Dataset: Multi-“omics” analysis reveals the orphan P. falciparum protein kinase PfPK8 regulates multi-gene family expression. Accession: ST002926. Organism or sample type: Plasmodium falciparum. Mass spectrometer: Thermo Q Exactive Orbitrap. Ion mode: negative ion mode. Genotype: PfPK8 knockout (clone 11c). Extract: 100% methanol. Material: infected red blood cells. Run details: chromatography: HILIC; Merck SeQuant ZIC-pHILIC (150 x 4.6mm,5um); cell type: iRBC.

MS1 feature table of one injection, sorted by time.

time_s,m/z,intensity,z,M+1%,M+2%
279,197.082,7.5e4,-,-,-
279,237.080,6.6e4,-,-,-
279,570.378,6.4e4,-,-,-
279,435.252,6.3e4,-,-,-
280,480.309,2.9e5,1,33,-
280,91.022,2.0e5,-,-,-
280,580.325,1.9e5,-,-,-
280,111.082,9.0e4,-,-,-
280,142.602,8.9e4,-,-,-
280,803.565,5.2e4,-,-,-
281,242.176,2.1e5,-,-,-
281,159.103,1.2e5,-,-,-
281,257.103,9.0e4,-,-,-
281,327.217,9.0e4,-,-,-
281,163.105,7.1e4,-,-,-
281,697.483,6.7e4,-,-,-
281,851.615,6.5e4,-,-,-
282,474.263,2.6e5,-,-,-
282,207.012,1.8e5,-,-,-
282,448.307,1.8e5,-,-,-
282,245.139,1.1e5,-,-,-
282,585.360,8.5e4,-,-,-
282,436.283,5.7e4,-,-,-
282,554.347,5.7e4,-,-,-
282,113.061,5.6e4,-,-,-
283,568.362,1.2e5,-,-,-
283,777.557,8.7e4,-,-,-
283,119.050,6.5e4,-,-,-
284,213.113,3.6e5,-,-,-
284,762.507,1.6e5,-,-,-
284,391.285,1.4e5,-,-,-
284,203.129,1.1e5,-,-,-
284,313.202,1.1e5,-,-,-
284,98.967,7.6e4,-,-,-
284,554.309,5.9e4,-,-,-
284,200.174,5.9e4,-,-,-
285,112.994,2.9e5,-,-,-
285,526.316,2.6e5,1,22,-
285,540.331,2.5e5,1,33,-
285,112.978,2.3e5,-,-,-
285,485.260,1.5e5,-,-,-
285,214.145,1.4e5,-,-,-
285,255.114,1.1e5,-,-,-
285,475.267,1.0e5,-,-,-
285,135.594,1.0e5,-,-,-
285,135.945,9.8e4,-,-,-
285,450.263,9.7e4,-,-,-
285,578.310,7.6e4,-,-,-
285,449.310,6.6e4,-,-,-
285,134.061,5.6e4,-,-,-
286,135.092,4.2e5,-,-,-
286,178.051,2.8e5,-,-,-
286,154.087,2.0e5,-,-,-
286,255.243,1.8e5,-,-,-
286,255.269,1.5e5,-,-,-
286,542.346,1.5e5,-,-,-
286,243.171,1.5e5,-,-,-
286,255.255,1.4e5,-,-,-
286,331.187,1.4e5,-,-,-
286,231.124,1.4e5,-,-,-
286,590.293,1.3e5,-,-,-
286,145.087,1.3e5,-,-,-
286,241.108,1.2e5,-,-,-
286,187.134,1.0e5,-,-,-
286,300.192,9.4e4,-,-,-
286,512.299,9.2e4,-,-,-
286,193.100,8.9e4,-,-,-
286,155.071,7.7e4,-,-,-
286,243.087,6.9e4,-,-,-
287,313.119,4.4e5,1,25,-
287,128.084,2.8e5,-,-,-
287,648.335,1.7e5,-,-,-
287,189.113,1.6e5,-,-,-
287,193.050,1.5e5,-,-,-
287,97.066,1.4e5,-,-,-
287,203.092,1.3e5,-,-,-
287,674.317,1.1e5,-,-,-
287,336.654,1.0e5,-,-,-
287,255.032,9.4e4,-,-,-
287,316.166,8.3e4,-,-,-
287,183.103,7.5e4,-,-,-
288,413.240,4.3e5,-,-,-
288,201.077,4.2e5,-,-,-
288,254.698,4.1e5,-,-,-
288,483.318,3.9e5,-,-,-
288,381.178,3.8e5,2,40,-
288,242.139,3.8e5,-,-,-
288,356.219,3.6e5,-,-,-
288,121.076,3.6e5,-,-,-
288,446.199,3.5e5,-,-,-
288,384.845,3.4e5,3,69,-
288,199.097,3.3e5,-,-,-
288,408.225,3.0e5,1,32,-
288,411.274,2.8e5,2,60,-
288,715.469,2.7e5,-,-,-
288,267.615,2.6e5,-,-,-
288,596.402,2.5e5,-,-,-
288,394.210,2.3e5,-,-,-
288,380.175,2.3e5,-,-,-
288,285.171,2.1e5,-,-,-
